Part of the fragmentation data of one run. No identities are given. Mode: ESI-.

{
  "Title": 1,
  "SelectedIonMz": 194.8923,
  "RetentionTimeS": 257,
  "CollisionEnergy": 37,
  "mass_to_charge": [126.9051,194.8928],
  "intensity": [999,39]
}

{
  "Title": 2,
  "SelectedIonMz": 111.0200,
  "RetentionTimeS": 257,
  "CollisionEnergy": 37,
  "mass_to_charge": [54.8967,58.2405,61.7944,66.8565,95.9205,111.0200],
  "intensity": [413,431,420,406,440,999]
}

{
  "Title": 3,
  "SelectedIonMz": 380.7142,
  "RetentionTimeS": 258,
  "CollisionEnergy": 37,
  "mass_to_charge": [126.9051,380.7145],
  "intensity": [999,116]
}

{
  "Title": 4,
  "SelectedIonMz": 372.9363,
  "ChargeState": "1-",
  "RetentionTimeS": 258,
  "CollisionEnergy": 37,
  "mass_to_charge": [71.0969,71.1007,114.9344,126.9050,127.8966,140.8456],
  "intensity": [78,96,32,999,33,37]
}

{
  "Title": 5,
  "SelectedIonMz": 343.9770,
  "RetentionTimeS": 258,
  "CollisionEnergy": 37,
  "mass_to_charge": [51.4336,56.3452,81.9526,82.3189,98.9491,147.8672,158.4803,286.5839,329.4815],
  "intensity": [152,152,175,163,999,164,153,183,180]
}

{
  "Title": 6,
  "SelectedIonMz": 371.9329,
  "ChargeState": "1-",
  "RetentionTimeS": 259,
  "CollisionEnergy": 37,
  "mass_to_charge": [126.9051],
  "intensity": [999]
}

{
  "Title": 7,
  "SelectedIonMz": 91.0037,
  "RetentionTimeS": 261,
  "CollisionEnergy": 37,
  "mass_to_charge": [50.0033,64.0191,71.0351],
  "intensity": [999,884,744]
}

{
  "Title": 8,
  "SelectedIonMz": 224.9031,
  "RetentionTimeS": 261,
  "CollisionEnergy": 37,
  "mass_to_charge": [71.9801,126.9050,141.8362,224.9026],
  "intensity": [27,999,14,24]
}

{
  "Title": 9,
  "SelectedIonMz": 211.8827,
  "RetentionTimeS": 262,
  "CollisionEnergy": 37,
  "mass_to_charge": [61.9882,126.9050,211.8830],
  "intensity": [40,999,93]
}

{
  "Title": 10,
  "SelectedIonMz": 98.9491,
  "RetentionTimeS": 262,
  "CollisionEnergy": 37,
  "mass_to_charge": [82.9542,98.9491],
  "intensity": [40,999]
}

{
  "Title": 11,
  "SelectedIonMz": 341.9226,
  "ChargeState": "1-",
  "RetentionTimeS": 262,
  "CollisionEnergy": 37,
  "mass_to_charge": [57.1037,57.7809,64.6575,64.6614,112.1646,126.9052,139.7358,144.7849,180.6168,289.3135,295.9312],
  "intensity": [22,21,22,24,22,999,27,24,23,22,24]
}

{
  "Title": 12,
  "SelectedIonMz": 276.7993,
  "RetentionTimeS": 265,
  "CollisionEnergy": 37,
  "mass_to_charge": [126.9051,276.7995],
  "intensity": [999,860]
}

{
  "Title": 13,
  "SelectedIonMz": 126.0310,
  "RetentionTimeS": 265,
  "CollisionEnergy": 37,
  "mass_to_charge": [60.5662,66.6104,104.0328,106.5256,126.0309],
  "intensity": [383,366,362,498,999]
}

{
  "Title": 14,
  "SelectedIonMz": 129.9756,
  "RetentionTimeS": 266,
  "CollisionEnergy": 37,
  "mass_to_charge": [61.9882,71.9378,116.0633],
  "intensity": [999,51,25]
}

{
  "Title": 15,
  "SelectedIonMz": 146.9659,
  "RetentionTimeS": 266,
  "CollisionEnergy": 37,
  "mass_to_charge": [61.9882,67.4859,67.7980],
  "intensity": [999,14,16]
}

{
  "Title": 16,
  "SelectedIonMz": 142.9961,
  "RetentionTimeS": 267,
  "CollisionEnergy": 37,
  "mass_to_charge": [75.0089,81.9354,116.0251],
  "intensity": [999,114,202]
}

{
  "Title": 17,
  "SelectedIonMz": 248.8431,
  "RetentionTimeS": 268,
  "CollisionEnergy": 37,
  "mass_to_charge": [98.9491,112.9856,126.9051,248.8435],
  "intensity": [999,59,113,129]
}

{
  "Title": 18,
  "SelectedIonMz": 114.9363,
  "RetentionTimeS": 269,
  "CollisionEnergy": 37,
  "mass_to_charge": [58.9657,73.0365,73.0407,114.9363],
  "intensity": [18,17,107,999]
}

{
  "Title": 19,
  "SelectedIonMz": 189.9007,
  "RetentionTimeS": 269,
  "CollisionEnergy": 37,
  "mass_to_charge": [59.3724,80.1327,93.1812,106.8215,126.9050,164.0580],
  "intensity": [32,32,32,36,999,32]
}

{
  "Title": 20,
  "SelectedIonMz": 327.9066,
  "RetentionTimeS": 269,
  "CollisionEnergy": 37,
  "mass_to_charge": [126.9050],
  "intensity": [999]
}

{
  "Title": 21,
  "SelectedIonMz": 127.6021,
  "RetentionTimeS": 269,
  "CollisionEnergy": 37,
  "mass_to_charge": [63.0238,81.9384],
  "intensity": [988,999]
}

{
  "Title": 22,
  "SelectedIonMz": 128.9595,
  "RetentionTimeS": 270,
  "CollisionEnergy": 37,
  "mass_to_charge": [52.2502,68.9263,87.2627,96.5756,98.1039,104.9325,125.1748],
  "intensity": [751,861,659,999,804,787,705]
}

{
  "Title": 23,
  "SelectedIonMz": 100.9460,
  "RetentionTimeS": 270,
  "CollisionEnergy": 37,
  "mass_to_charge": [57.0343,84.9512,100.9461],
  "intensity": [5,41,999]
}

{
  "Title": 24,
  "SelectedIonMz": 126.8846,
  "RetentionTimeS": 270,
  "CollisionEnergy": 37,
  "mass_to_charge": [126.9051],
  "intensity": [999]
}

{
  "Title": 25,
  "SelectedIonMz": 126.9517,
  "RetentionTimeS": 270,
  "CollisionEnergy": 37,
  "mass_to_charge": [126.9051],
  "intensity": [999]
}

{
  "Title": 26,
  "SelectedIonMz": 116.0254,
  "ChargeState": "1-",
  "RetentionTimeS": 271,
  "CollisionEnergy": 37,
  "mass_to_charge": [65.0143,72.3518,79.5979,81.6758,89.0147,93.2381,108.5218,116.0256],
  "intensity": [71,104,45,53,855,48,48,999]
}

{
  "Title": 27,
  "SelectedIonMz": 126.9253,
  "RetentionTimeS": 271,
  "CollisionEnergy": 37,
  "mass_to_charge": [126.9051,127.0493],
  "intensity": [999,7]
}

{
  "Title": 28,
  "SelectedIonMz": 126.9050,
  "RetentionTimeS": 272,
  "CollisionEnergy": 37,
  "mass_to_charge": [126.9051,127.0480],
  "intensity": [999,6]
}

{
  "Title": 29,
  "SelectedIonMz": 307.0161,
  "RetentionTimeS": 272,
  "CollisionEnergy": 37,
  "mass_to_charge": [52.5905,54.2198,55.1358,59.0586,62.9907,71.6410,71.6444,123.4201,126.9053,129.4856,148.3508,158.4916],
  "intensity": [211,211,218,257,208,280,811,203,999,215,219,207]
}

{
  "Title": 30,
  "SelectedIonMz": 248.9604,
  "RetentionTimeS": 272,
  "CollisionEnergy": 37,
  "mass_to_charge": [98.9492,112.9858,126.9052],
  "intensity": [999,72,110]
}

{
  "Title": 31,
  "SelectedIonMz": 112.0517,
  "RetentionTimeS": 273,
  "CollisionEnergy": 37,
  "mass_to_charge": [51.8168,72.5472,77.2081,112.0517],
  "intensity": [62,83,66,999]
}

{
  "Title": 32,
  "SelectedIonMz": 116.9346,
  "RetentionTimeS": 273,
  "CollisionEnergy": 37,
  "mass_to_charge": [71.9976,73.0294,90.0097,99.9258,108.9326,116.9350],
  "intensity": [51,258,302,94,59,999]
}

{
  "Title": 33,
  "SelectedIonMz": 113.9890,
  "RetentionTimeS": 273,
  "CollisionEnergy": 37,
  "mass_to_charge": [73.3575,81.6241,94.7036],
  "intensity": [999,950,841]
}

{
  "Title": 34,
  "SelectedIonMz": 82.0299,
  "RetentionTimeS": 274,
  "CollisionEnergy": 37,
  "mass_to_charge": [57.5132,58.5892,75.5300,82.0296],
  "intensity": [128,145,127,999]
}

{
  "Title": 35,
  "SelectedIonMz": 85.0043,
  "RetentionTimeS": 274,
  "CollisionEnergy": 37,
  "mass_to_charge": [57.9933,72.7868,85.0044],
  "intensity": [72,13,999]
}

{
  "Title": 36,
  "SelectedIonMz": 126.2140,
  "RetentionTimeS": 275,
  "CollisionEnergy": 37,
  "mass_to_charge": [51.0560,55.0300,69.1165,90.1532,126.2147],
  "intensity": [153,156,150,155,999]
}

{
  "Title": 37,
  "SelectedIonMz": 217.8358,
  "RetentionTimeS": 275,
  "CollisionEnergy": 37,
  "mass_to_charge": [55.8562,72.4831,73.1142,105.6374,126.9052,136.8024,154.0126,217.8361],
  "intensity": [27,38,27,27,617,32,30,999]
}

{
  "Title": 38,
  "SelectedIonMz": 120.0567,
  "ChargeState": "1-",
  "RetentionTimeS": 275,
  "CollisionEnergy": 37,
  "mass_to_charge": [51.9228,61.9883,76.9627,105.0333,120.0566],
  "intensity": [46,66,46,52,999]
}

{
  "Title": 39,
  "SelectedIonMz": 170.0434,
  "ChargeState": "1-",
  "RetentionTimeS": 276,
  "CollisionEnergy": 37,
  "mass_to_charge": [57.1200,59.2235,102.0561,116.2047,119.3481,127.4022],
  "intensity": [51,63,999,56,53,57]
}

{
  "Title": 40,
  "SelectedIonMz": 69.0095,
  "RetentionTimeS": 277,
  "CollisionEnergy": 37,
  "mass_to_charge": [51.0067,56.3127,69.0094],
  "intensity": [30,20,999]
}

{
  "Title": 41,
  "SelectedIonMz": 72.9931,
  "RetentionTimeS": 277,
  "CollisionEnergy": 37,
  "mass_to_charge": [60.3782,70.2847,72.9931],
  "intensity": [452,508,999]
}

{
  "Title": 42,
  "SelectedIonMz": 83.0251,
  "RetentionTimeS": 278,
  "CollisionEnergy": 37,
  "mass_to_charge": [58.8541,60.6617,70.8859,72.4016,76.6520,83.0252],
  "intensity": [13,10,14,28,11,999]
}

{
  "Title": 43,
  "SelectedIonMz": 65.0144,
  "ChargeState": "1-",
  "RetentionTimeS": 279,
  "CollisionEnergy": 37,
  "mass_to_charge": [64.0066,65.0145],
  "intensity": [63,999]
}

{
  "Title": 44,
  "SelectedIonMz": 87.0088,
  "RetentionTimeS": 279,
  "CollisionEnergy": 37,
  "mass_to_charge": [59.5154,73.0287,87.0087],
  "intensity": [476,564,999]
}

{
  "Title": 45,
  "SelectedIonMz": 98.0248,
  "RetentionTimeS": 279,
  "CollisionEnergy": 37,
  "mass_to_charge": [53.2305,56.5666,70.2025,72.1637,73.4994,77.9750],
  "intensity": [485,567,582,620,619,999]
}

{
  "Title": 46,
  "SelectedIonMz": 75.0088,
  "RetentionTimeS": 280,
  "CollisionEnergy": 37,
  "mass_to_charge": [72.9932,75.0087],
  "intensity": [68,999]
}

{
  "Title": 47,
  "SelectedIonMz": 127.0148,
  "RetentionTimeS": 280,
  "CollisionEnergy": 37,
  "mass_to_charge": [126.9051,127.0492],
  "intensity": [999,5]
}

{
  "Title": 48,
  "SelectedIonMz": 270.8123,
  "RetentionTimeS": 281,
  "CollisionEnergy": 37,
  "mass_to_charge": [58.0236,63.2079,63.7356,71.5461,117.7027,126.9050,131.3302],
  "intensity": [16,16,19,65,19,999,18]
}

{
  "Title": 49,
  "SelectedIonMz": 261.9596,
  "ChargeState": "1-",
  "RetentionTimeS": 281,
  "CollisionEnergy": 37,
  "mass_to_charge": [50.6753,52.8501,58.0976,64.3895,71.3577,80.5766,103.9888,126.9051,155.2562],
  "intensity": [26,24,24,23,23,28,26,999,34]
}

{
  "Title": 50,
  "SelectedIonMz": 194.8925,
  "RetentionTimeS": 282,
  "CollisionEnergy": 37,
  "mass_to_charge": [126.9050,194.8927],
  "intensity": [999,37]
}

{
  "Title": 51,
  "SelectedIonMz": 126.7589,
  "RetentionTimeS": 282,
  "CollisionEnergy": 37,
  "mass_to_charge": [126.9050,127.0497],
  "intensity": [999,9]
}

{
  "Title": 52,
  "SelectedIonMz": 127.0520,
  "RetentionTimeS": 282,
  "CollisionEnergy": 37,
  "mass_to_charge": [126.9051,127.0513],
  "intensity": [999,11]
}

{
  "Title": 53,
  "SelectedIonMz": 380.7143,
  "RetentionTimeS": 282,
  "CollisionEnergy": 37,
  "mass_to_charge": [126.9050,380.7144],
  "intensity": [999,152]
}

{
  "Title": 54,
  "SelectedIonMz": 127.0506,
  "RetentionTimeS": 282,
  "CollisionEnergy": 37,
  "mass_to_charge": [126.9049,127.0511],
  "intensity": [999,9]
}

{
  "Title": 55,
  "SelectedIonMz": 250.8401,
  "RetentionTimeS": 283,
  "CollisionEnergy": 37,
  "mass_to_charge": [63.0952,66.9229,68.1016,100.9461,111.0584,126.9051,149.9418,250.8404],
  "intensity": [13,13,13,999,11,134,13,146]
}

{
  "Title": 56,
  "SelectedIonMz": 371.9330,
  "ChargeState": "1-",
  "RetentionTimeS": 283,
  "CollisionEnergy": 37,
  "mass_to_charge": [70.9879,126.9051],
  "intensity": [14,999]
}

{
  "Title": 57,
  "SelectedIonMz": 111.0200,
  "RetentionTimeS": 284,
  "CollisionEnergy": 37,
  "mass_to_charge": [63.1244,111.0203],
  "intensity": [693,999]
}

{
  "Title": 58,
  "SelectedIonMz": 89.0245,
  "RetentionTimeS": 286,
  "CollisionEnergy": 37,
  "mass_to_charge": [71.3479,71.3520,71.5265,76.4742,77.0217,78.2342,89.0246],
  "intensity": [206,251,102,102,107,103,999]
}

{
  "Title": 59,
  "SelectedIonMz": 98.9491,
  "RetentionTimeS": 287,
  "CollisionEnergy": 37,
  "mass_to_charge": [82.9542,98.9491],
  "intensity": [48,999]
}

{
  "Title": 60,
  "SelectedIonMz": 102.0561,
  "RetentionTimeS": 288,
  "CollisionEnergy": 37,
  "mass_to_charge": [53.7163,102.0560],
  "intensity": [121,999]
}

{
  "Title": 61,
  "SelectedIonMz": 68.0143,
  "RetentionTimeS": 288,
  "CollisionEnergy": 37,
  "mass_to_charge": [50.0034,50.2993,65.9985,68.0143],
  "intensity": [858,14,31,999]
}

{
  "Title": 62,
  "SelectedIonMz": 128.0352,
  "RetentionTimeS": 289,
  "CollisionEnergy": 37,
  "mass_to_charge": [50.3767,66.4690,89.4047,103.0408,111.5317,128.0357],
  "intensity": [244,193,205,205,210,999]
}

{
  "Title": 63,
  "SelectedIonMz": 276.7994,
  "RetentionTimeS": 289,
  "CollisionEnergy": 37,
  "mass_to_charge": [126.9051,276.7995],
  "intensity": [999,807]
}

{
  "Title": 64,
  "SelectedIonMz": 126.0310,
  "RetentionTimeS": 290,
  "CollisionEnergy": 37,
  "mass_to_charge": [67.7644,76.5314,76.5368,126.0311],
  "intensity": [374,461,380,999]
}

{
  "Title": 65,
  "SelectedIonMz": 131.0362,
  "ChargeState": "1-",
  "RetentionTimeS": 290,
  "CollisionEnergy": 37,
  "mass_to_charge": [64.4788,65.1295,65.9526,74.7964,81.8738,105.7350,131.0363],
  "intensity": [93,81,99,105,96,92,999]
}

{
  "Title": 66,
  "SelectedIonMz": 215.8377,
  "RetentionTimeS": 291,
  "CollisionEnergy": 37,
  "mass_to_charge": [53.0846,53.1462,71.6965,71.7000,103.3165,126.9051,160.2784,215.8379],
  "intensity": [19,13,30,24,17,443,16,999]
}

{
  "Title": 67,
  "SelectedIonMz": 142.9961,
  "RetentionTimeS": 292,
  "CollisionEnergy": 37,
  "mass_to_charge": [70.9731,75.0089,83.0204,92.9032,116.0259,123.9588],
  "intensity": [81,999,71,82,135,90]
}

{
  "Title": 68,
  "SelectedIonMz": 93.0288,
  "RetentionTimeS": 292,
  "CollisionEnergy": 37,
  "mass_to_charge": [65.0145,66.0179,87.6563],
  "intensity": [678,999,52]
}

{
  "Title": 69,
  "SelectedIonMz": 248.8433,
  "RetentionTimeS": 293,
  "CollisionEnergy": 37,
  "mass_to_charge": [98.9491,112.9856,126.9050,248.8436],
  "intensity": [999,55,96,140]
}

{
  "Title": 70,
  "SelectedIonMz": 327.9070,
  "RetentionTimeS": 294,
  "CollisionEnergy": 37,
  "mass_to_charge": [126.9051],
  "intensity": [999]
}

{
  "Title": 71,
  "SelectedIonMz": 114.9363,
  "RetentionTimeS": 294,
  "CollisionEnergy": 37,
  "mass_to_charge": [73.0408,73.4609,75.1926,101.5842,114.9364],
  "intensity": [147,38,26,34,999]
}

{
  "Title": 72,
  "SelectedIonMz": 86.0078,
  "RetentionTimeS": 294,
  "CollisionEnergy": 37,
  "mass_to_charge": [51.8881,61.9797,86.0079],
  "intensity": [249,228,999]
}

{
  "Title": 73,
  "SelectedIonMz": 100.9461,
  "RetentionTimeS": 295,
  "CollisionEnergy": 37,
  "mass_to_charge": [57.0343,84.9511,100.9461],
  "intensity": [9,43,999]
}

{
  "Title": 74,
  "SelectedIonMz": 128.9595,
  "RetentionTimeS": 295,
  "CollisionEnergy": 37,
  "mass_to_charge": [50.7475,55.4746,62.8061,70.1089,105.7868,115.4121],
  "intensity": [785,999,809,818,846,923]
}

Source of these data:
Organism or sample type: Mus musculus
Mass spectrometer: Thermo Q Exactive Plus Orbitrap
Study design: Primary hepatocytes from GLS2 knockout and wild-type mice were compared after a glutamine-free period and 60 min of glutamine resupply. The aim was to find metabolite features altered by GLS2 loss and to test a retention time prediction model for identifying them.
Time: 60 min after glutamine
Material: primary hepatocytes
Genotype: GLS2 knockout
Treatment: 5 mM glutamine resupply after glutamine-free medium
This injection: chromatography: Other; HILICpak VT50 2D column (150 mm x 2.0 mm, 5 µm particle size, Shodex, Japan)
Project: GLS2KO vs WT mouse hepatocytes
